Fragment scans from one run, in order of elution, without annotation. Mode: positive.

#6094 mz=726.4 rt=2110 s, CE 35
298.9/24; 433.2/16; 501.4/24; 516.0/19; 519.5/16; 609.2/100; 666.9/27; 685.5/34; 707.8/16; 709.3/16

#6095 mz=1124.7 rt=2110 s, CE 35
994.6/5; 995.6/8; 1037.6/3; 1038.7/4; 1062.8/3; 1065.6/61; 1066.6/100; 1096.7/3; 1105.7/16; 1106.7/26

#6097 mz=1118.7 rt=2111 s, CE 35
337.1/9; 603.6/57; 633.2/20; 680.5/12; 794.5/33; 936.4/19; 1064.8/42; 1089.8/100

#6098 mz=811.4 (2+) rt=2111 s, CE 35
666.1/17; 680.2/49; 681.1/9; 722.7/15; 736.6/100; 737.5/22; 787.8/8; 788.5/17; 1164.6/18; 1165.6/14

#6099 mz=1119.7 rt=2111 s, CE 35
393.5/18; 795.6/35; 863.3/26; 1005.8/53; 1059.8/14; 1073.5/54; 1087.4/100; 1101.8/35

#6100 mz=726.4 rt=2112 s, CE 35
415.2/9; 527.8/9; 563.4/23; 608.4/21; 609.3/100; 634.7/10; 635.8/21; 689.8/8; 703.3/15; 707.5/15

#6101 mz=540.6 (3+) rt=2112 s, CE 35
228.2/46; 259.1/41; 271.3/55; 327.3/64; 404.2/29; 430.1/44; 522.9/97; 525.4/100; 728.5/90; 736.5/57

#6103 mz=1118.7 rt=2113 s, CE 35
651.3/100; 666.4/45; 794.3/57; 909.1/40; 910.5/28

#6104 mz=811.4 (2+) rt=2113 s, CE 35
666.1/16; 679.8/31; 680.5/57; 722.7/19; 736.3/52; 737.1/100; 788.1/21; 793.6/17; 1164.6/18; 1165.6/14

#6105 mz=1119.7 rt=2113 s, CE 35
491.5/55; 551.1/90; 558.2/74; 609.6/45; 633.4/51; 663.3/49; 957.5/75; 963.7/100; 1076.0/56; 1087.1/49

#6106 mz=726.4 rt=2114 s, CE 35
412.4/16; 444.4/13; 513.1/15; 514.4/9; 609.4/100; 628.0/27; 652.1/54; 685.7/14; 691.3/11; 703.3/17

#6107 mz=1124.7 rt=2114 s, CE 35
994.6/7; 995.7/7; 1037.6/3; 1038.6/4; 1065.6/83; 1066.6/100; 1095.6/4; 1096.6/4; 1105.6/17; 1106.7/24

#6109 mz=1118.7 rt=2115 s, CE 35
776.3/15; 840.6/28; 1028.9/43; 1074.5/33; 1082.7/44; 1087.1/33; 1100.3/100; 1100.9/41

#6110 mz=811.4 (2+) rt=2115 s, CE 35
666.2/17; 680.2/55; 681.0/14; 723.2/11; 736.7/100; 737.5/33; 788.2/20; 1065.5/8; 1164.5/12; 1165.6/16

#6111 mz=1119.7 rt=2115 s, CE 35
434.0/56; 683.5/13; 716.6/26; 779.2/11; 810.9/34; 877.9/13; 962.7/52; 980.6/100; 1062.4/63; 1091.5/40

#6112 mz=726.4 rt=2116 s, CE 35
267.5/26; 499.5/29; 609.4/84; 673.0/58; 685.4/100; 696.6/27; 703.0/29; 706.6/38; 707.4/78; 709.7/38

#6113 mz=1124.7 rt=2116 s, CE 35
994.6/7; 995.7/8; 1037.6/3; 1038.6/4; 1065.7/88; 1066.6/100; 1095.6/3; 1096.8/4; 1105.6/25; 1106.6/24

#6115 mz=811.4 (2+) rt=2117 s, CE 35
666.4/9; 679.8/15; 680.5/54; 723.1/11; 736.7/100; 737.5/31; 788.3/18; 794.1/11; 1164.5/13; 1165.5/17

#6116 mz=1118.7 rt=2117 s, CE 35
335.4/100; 502.4/24; 681.7/55; 742.6/16; 813.4/27; 918.4/52

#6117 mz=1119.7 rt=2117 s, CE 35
485.9/34; 651.7/27; 763.3/44; 795.5/34; 799.4/13; 834.0/41; 957.4/100; 1092.0/71; 1102.1/55

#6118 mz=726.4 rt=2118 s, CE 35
497.9/14; 603.8/11; 608.4/34; 609.3/100; 627.3/11; 679.9/15; 685.2/37; 699.3/21; 703.1/13; 707.9/54

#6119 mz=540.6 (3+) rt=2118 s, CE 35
327.2/30; 439.2/29; 449.5/23; 482.9/31; 497.4/25; 519.8/43; 527.2/38; 680.3/22; 736.5/100; 808.6/30

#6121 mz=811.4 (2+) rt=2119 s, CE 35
666.5/8; 680.1/43; 681.0/7; 722.7/12; 736.6/100; 737.6/19; 788.1/18; 793.7/7; 1164.5/15; 1165.5/13

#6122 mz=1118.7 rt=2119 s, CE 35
406.2/100; 520.4/90; 713.7/11; 776.4/33; 794.2/62; 890.8/21; 956.5/54; 1036.5/81

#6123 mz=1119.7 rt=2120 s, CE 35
664.5/14; 700.5/100; 899.6/23; 938.8/41; 944.7/59; 957.4/55; 1030.0/28; 1090.1/18; 1105.1/24

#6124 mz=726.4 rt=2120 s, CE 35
524.5/39; 564.4/51; 608.5/100; 609.4/70; 645.9/43; 672.5/64; 685.4/43; 702.2/41; 707.0/46; 709.1/60

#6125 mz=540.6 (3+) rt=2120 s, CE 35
327.1/58; 369.3/33; 455.2/48; 462.3/33; 466.1/62; 482.6/37; 511.3/47; 522.3/100; 523.4/60; 643.7/62

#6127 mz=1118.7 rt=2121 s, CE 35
649.6/96; 761.5/100; 778.2/72; 956.7/75

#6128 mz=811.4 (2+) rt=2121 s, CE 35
666.1/13; 680.1/44; 681.0/10; 723.0/9; 736.6/100; 737.5/19; 788.1/17; 1065.5/7; 1164.6/14; 1165.5/12

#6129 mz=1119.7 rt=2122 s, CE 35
716.0/61; 776.2/28; 780.6/38; 823.1/24; 856.6/49; 863.2/54; 865.5/41; 1038.4/100; 1053.6/30; 1101.4/66

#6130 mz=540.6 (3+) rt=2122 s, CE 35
283.5/25; 327.2/69; 412.3/48; 472.0/21; 491.4/28; 504.6/22; 522.2/28; 522.9/21; 692.4/21; 736.1/100

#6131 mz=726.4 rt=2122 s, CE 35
313.4/17; 446.3/14; 496.9/15; 544.9/15; 608.2/14; 609.2/100; 637.9/23; 707.3/25; 708.1/35; 708.8/16

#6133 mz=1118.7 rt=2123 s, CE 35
664.5/34; 665.2/49; 836.5/40; 880.7/18; 979.7/100; 982.2/63

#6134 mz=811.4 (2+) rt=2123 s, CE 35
666.5/11; 680.1/45; 680.9/17; 722.7/11; 736.7/100; 737.5/24; 788.2/20; 793.6/7; 1164.5/12; 1165.6/13

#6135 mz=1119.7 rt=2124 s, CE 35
465.0/28; 596.5/83; 683.4/57; 1104.1/100

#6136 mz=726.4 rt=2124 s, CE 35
389.0/8; 531.5/18; 563.6/10; 596.9/7; 609.4/100; 665.3/7; 666.5/8; 685.4/22; 705.4/17; 707.8/19

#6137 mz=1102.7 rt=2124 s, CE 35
485.3/24; 486.3/14; 647.4/32; 648.4/16; 665.2/100; 666.3/67; 892.4/12; 1044.3/18; 1083.7/18; 1084.6/33

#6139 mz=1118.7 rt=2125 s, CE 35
680.6/36; 681.7/25; 682.4/100; 1082.4/19; 1087.0/8; 1092.0/31

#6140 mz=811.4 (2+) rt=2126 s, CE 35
666.1/14; 680.2/75; 680.9/8; 722.8/13; 736.3/59; 737.0/100; 788.2/28; 1065.5/9; 1164.6/20; 1165.6/18

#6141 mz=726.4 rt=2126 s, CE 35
382.3/28; 411.3/33; 466.0/21; 563.2/20; 608.7/64; 609.5/100; 614.4/20; 685.4/36; 708.1/41; 709.3/26

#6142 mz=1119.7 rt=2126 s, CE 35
561.2/15; 564.5/39; 666.3/36; 683.1/26; 722.6/30; 911.4/13; 957.2/12; 1055.4/100; 1076.1/27

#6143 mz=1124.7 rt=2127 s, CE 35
864.4/3; 994.6/7; 995.6/6; 1038.7/4; 1065.6/85; 1066.6/100; 1095.7/3; 1096.7/4; 1105.6/19; 1106.6/26

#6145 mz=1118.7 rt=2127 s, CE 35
610.4/61; 682.3/64; 763.3/65; 818.5/11; 956.4/18; 1057.9/16; 1079.7/100; 1101.0/12

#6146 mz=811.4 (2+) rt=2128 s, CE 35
666.1/13; 680.2/45; 680.9/13; 722.7/15; 736.4/34; 737.1/100; 788.2/18; 793.4/11; 1164.5/9; 1165.5/16

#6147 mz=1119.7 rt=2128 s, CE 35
795.4/100; 868.5/11; 921.4/47; 957.1/43; 988.0/20; 1015.4/23; 1073.3/8; 1083.2/39; 1085.3/32

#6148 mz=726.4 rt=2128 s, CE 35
236.2/16; 567.4/24; 609.3/100; 648.3/21; 669.6/29; 688.9/21; 703.1/37; 706.9/24; 708.3/33; 710.5/29

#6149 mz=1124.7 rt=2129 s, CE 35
994.6/5; 995.6/6; 1037.8/2; 1038.7/2; 1065.7/61; 1066.6/100; 1095.6/3; 1096.8/3; 1105.7/14; 1106.6/26

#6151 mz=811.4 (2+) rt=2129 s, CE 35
666.1/12; 680.1/51; 681.0/12; 723.2/11; 736.7/100; 737.5/23; 788.2/20; 793.8/13; 1164.5/14; 1165.5/14

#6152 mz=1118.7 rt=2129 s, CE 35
485.1/31; 668.3/28; 776.0/100; 924.6/52; 1100.9/29

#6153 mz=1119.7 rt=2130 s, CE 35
763.7/54; 772.1/42; 787.4/13; 818.9/63; 888.2/76; 936.4/39; 1008.4/30; 1101.6/100

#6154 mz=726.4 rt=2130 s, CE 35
535.5/32; 563.1/29; 564.5/47; 608.1/100; 609.1/96; 630.0/30; 642.1/50; 698.1/62; 707.5/64; 708.6/79

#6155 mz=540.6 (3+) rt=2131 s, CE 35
259.0/41; 327.2/66; 431.3/36; 456.2/37; 463.2/32; 498.8/32; 509.6/100; 517.3/44; 518.5/50; 522.6/48

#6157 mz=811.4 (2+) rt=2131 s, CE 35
666.3/9; 680.1/52; 681.0/10; 722.7/15; 736.6/100; 737.5/19; 788.2/22; 793.9/10; 1164.5/13; 1165.6/14

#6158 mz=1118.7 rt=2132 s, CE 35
339.5/29; 499.6/83; 648.2/64; 665.3/62; 666.3/49; 840.3/72; 910.8/100; 1009.1/64; 1061.9/73; 1100.8/52

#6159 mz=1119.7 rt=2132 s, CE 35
491.4/34; 498.6/46; 683.2/44; 759.9/38; 795.3/57; 807.0/100; 912.1/34; 928.5/38; 957.0/56; 1075.8/38

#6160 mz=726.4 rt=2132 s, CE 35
410.9/31; 417.0/23; 477.1/29; 485.7/24; 542.3/20; 608.2/100; 609.2/65; 685.4/89; 703.5/32; 708.4/77

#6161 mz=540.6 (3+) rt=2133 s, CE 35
259.3/15; 366.3/28; 368.0/38; 461.5/21; 494.4/13; 505.9/14; 522.3/79; 532.4/15; 736.1/100; 808.3/25

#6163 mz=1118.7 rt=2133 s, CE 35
486.4/23; 649.6/26; 989.2/11; 1041.4/27; 1083.3/100; 1101.2/31

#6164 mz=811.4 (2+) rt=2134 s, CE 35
666.2/14; 680.1/48; 681.0/11; 722.8/15; 736.6/100; 737.5/23; 787.9/11; 788.6/13; 1164.6/16; 1165.6/12

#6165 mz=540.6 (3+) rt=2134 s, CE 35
268.7/38; 327.1/37; 434.2/54; 437.0/38; 471.8/92; 499.1/32; 509.6/100; 523.3/57; 625.9/42; 736.4/94

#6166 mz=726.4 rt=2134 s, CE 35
464.5/21; 478.5/20; 564.3/22; 594.1/18; 608.5/25; 609.8/100; 634.7/39; 679.9/18; 707.4/27; 708.4/40

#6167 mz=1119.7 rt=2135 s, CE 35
781.6/20; 828.7/43; 910.2/43; 957.3/100; 998.2/18; 1101.5/17

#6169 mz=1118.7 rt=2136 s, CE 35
445.1/100; 485.1/17; 486.4/24; 504.3/20; 747.3/55; 763.9/71; 937.8/42; 1008.4/83; 1072.8/20; 1086.7/73

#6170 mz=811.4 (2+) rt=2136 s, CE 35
666.5/11; 680.1/51; 680.9/8; 723.2/9; 736.6/100; 737.4/23; 788.2/23; 793.6/9; 1164.6/15; 1165.6/11

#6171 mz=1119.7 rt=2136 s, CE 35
372.7/14; 648.8/30; 683.6/63; 743.9/66; 790.9/98; 816.5/84; 892.0/100; 978.1/33; 1036.6/92; 1099.8/87

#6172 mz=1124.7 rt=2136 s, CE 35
994.5/8; 995.6/6; 1037.6/4; 1038.7/4; 1065.7/100; 1066.6/99; 1095.6/4; 1096.7/4; 1105.6/22; 1106.6/24

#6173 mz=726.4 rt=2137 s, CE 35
523.1/17; 546.3/19; 553.5/37; 556.0/18; 608.4/21; 609.3/100; 649.9/18; 685.5/62; 710.4/18; 711.1/49

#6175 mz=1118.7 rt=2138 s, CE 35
486.3/100; 649.8/81; 664.3/22; 810.1/22; 887.5/12; 935.5/23

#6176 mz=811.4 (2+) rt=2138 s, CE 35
666.2/15; 679.8/20; 680.4/37; 722.6/14; 736.6/100; 737.5/21; 788.5/14; 794.1/8; 1164.5/12; 1165.6/14

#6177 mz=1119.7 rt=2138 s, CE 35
388.2/43; 732.1/38; 778.5/49; 779.6/42; 811.0/100; 957.5/53; 978.4/71; 1059.3/62; 1061.5/65; 1101.6/74

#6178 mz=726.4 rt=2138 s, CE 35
274.1/12; 514.1/12; 539.5/20; 559.1/14; 564.1/21; 609.4/100; 664.7/20; 683.2/20; 685.4/53; 708.4/21

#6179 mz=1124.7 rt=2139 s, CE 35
864.5/2; 994.6/5; 995.7/7; 1038.6/4; 1065.6/56; 1066.6/100; 1095.6/2; 1096.8/4; 1105.7/12; 1106.6/25

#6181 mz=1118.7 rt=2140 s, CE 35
667.6/36; 714.6/62; 777.5/18; 790.7/25; 1005.7/55; 1047.5/100; 1054.7/40

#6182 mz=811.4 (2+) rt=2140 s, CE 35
666.1/12; 680.1/50; 680.9/9; 723.1/8; 736.6/100; 737.4/20; 788.2/17; 793.2/6; 1164.5/13; 1165.6/11

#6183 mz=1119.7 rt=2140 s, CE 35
528.3/10; 856.4/100; 1062.5/21; 1085.1/57; 1101.9/50

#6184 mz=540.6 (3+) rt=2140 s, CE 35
240.2/18; 251.4/34; 283.1/43; 307.3/24; 326.8/26; 356.3/19; 459.3/39; 480.8/32; 523.6/100; 736.3/28

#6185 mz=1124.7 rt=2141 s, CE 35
994.6/7; 995.6/6; 1037.7/3; 1038.7/3; 1065.6/94; 1066.6/100; 1095.6/4; 1096.6/4; 1105.7/22; 1106.6/24

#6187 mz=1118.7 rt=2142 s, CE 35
610.5/17; 682.6/8; 881.5/100; 920.5/30; 956.5/20; 1100.4/50

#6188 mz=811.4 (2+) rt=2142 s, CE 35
666.1/17; 680.1/72; 681.0/18; 722.7/19; 736.3/70; 737.1/100; 788.1/23; 793.3/9; 1164.6/26; 1165.6/23

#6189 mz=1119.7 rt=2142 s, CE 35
477.1/17; 736.2/13; 777.4/83; 795.5/83; 878.1/14; 962.8/100; 1015.5/30; 1021.2/16; 1073.7/88; 1101.7/23

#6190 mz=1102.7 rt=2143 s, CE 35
485.4/29; 486.3/19; 607.2/12; 647.3/34; 648.4/24; 665.3/100; 666.3/77; 892.4/13; 1044.5/17; 1084.5/49

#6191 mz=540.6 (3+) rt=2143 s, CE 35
466.3/2; 471.3/3; 491.3/13; 497.8/2; 510.0/4; 525.7/8; 583.1/4; 672.4/2; 736.6/100; 1137.8/2

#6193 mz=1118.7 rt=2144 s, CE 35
706.4/42; 848.0/69; 956.2/100; 987.8/35; 1074.5/88; 1100.9/69

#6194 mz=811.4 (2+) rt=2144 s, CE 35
666.1/12; 680.1/47; 680.8/11; 722.7/11; 736.6/100; 737.5/24; 788.2/18; 794.1/7; 1164.5/12; 1165.6/14

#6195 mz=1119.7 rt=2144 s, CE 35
373.2/28; 624.6/45; 781.5/100; 836.6/85; 848.4/44

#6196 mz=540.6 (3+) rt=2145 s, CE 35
234.5/38; 271.1/59; 409.2/100; 482.3/65; 497.1/40; 505.5/48; 508.4/51; 512.5/68; 513.4/62; 680.4/70

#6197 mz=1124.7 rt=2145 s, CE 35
994.7/6; 995.7/7; 1037.8/3; 1038.7/4; 1065.6/59; 1066.6/100; 1095.5/2; 1096.7/5; 1105.6/15; 1106.6/28

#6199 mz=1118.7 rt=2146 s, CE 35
374.6/11; 439.1/13; 667.7/34; 902.6/25; 934.9/24; 1051.9/100; 1100.5/34

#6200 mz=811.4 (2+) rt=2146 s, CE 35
666.1/16; 680.1/51; 681.1/7; 722.7/11; 736.6/100; 737.5/19; 788.2/21; 793.3/7; 1164.5/16; 1165.6/11

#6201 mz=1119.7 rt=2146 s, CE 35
326.2/41; 703.2/53; 759.4/100; 957.2/28; 962.6/57; 963.6/50; 1061.2/80; 1091.9/11

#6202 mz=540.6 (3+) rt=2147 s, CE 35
322.3/8; 326.9/13; 368.3/16; 407.2/13; 491.4/16; 495.4/14; 505.8/21; 522.6/21; 525.6/12; 736.6/100

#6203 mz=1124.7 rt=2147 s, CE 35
994.6/8; 995.6/7; 1037.6/4; 1038.7/4; 1065.7/100; 1066.6/92; 1095.7/4; 1096.7/3; 1105.7/24; 1106.7/22

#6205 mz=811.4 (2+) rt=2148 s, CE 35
666.2/16; 679.8/19; 680.5/38; 722.7/11; 736.7/100; 737.5/16; 788.1/19; 793.6/8; 1164.6/16; 1165.5/17

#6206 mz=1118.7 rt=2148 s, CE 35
446.1/68; 486.4/15; 667.6/15; 994.0/15; 1062.1/100

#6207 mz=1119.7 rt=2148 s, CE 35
357.2/41; 779.6/29; 793.3/22; 821.7/42; 849.2/31; 910.4/46; 957.4/100; 994.5/37; 1101.4/66; 1119.4/53

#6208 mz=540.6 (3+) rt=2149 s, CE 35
259.0/34; 407.1/50; 413.0/26; 488.5/49; 495.6/56; 508.1/42; 515.7/49; 520.3/100; 736.6/27; 1065.6/41

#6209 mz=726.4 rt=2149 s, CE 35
368.1/18; 381.1/20; 563.3/20; 608.4/71; 609.3/100; 651.7/31; 685.9/18; 707.0/26; 707.8/36; 708.4/23

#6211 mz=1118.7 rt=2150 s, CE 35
584.9/42; 681.1/47; 910.7/100; 1058.9/69; 1075.6/55; 1082.6/38; 1100.5/38

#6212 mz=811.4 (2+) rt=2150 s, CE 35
680.1/47; 681.0/10; 722.7/12; 736.6/100; 737.5/19; 787.9/10; 788.6/11; 793.5/12; 1164.5/14; 1165.5/15

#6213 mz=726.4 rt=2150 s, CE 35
306.2/9; 340.9/14; 586.2/8; 588.3/12; 608.3/19; 609.3/100; 640.5/15; 644.7/8; 663.9/8; 707.7/16

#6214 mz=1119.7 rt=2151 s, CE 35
413.3/100; 794.0/69; 986.1/71; 993.4/22; 1008.5/47

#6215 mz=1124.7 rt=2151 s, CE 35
994.6/5; 995.6/6; 1037.6/2; 1038.7/4; 1065.6/69; 1066.6/100; 1095.6/3; 1096.7/3; 1105.7/14; 1106.6/27

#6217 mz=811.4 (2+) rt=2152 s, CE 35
666.2/13; 680.2/51; 681.0/13; 722.8/11; 736.3/25; 737.0/100; 788.2/17; 1066.5/9; 1164.5/12; 1165.6/17

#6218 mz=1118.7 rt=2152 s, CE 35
325.6/79; 657.5/33; 682.2/100; 776.1/89; 789.7/51; 956.5/43; 1100.6/41

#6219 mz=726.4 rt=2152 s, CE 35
508.4/19; 608.4/62; 609.3/100; 666.8/21; 679.3/22; 685.5/20; 689.6/20; 707.6/29; 708.4/20; 710.2/32

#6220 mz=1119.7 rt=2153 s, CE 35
437.4/25; 600.5/35; 738.0/23; 776.0/25; 940.2/26; 957.4/81; 1008.9/42; 1061.4/22; 1091.5/45; 1101.6/100

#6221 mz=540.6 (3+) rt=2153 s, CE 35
289.2/35; 327.2/45; 347.1/21; 432.3/39; 496.7/27; 505.3/30; 512.2/24; 523.6/21; 736.3/100; 1165.6/22

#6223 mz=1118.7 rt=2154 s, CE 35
599.4/49; 610.1/37; 682.2/17; 852.3/100; 874.5/57; 1060.5/20; 1061.7/28; 1082.0/45

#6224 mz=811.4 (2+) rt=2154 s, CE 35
666.2/9; 680.2/51; 681.0/9; 722.7/11; 736.6/100; 737.5/21; 788.2/20; 1065.5/7; 1164.5/10; 1165.5/14

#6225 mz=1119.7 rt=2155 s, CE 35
485.5/18; 567.4/11; 664.6/19; 704.4/19; 777.6/25; 863.4/81; 957.3/100; 1027.7/50; 1091.7/22

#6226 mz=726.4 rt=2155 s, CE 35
236.0/23; 533.1/29; 599.5/28; 609.2/100; 663.5/32; 667.1/29; 680.2/44; 703.1/29; 708.3/59; 709.3/33

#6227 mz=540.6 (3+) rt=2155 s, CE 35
491.4/8; 496.0/21; 502.8/15; 512.4/21; 522.2/11; 523.2/31; 525.0/22; 532.2/32; 736.5/100; 810.4/17

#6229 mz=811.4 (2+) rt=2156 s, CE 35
666.2/12; 680.2/43; 681.0/11; 722.7/12; 736.7/100; 737.5/23; 788.2/18; 1066.4/6; 1164.5/10; 1165.6/13

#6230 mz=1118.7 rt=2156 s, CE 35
819.2/37; 839.8/60; 850.4/98; 955.8/49; 1091.4/13; 1100.1/100; 1100.9/30; 1108.0/21

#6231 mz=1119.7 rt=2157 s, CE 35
777.0/36; 778.3/10; 876.4/18; 921.1/72; 924.4/36; 963.7/29; 994.3/54; 1075.6/100; 1092.0/88

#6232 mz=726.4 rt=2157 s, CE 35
608.3/22; 609.4/100; 614.2/16; 664.5/18; 683.5/13; 685.4/43; 690.4/24; 693.3/15; 699.1/20; 708.3/15

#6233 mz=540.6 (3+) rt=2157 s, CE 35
402.8/24; 404.1/40; 444.0/20; 482.0/25; 496.4/22; 497.1/34; 522.8/100; 526.3/32; 558.3/46; 1164.9/28

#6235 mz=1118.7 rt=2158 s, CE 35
664.3/55; 666.6/50; 670.9/28; 956.8/47; 1082.5/100; 1085.5/20; 1091.7/74
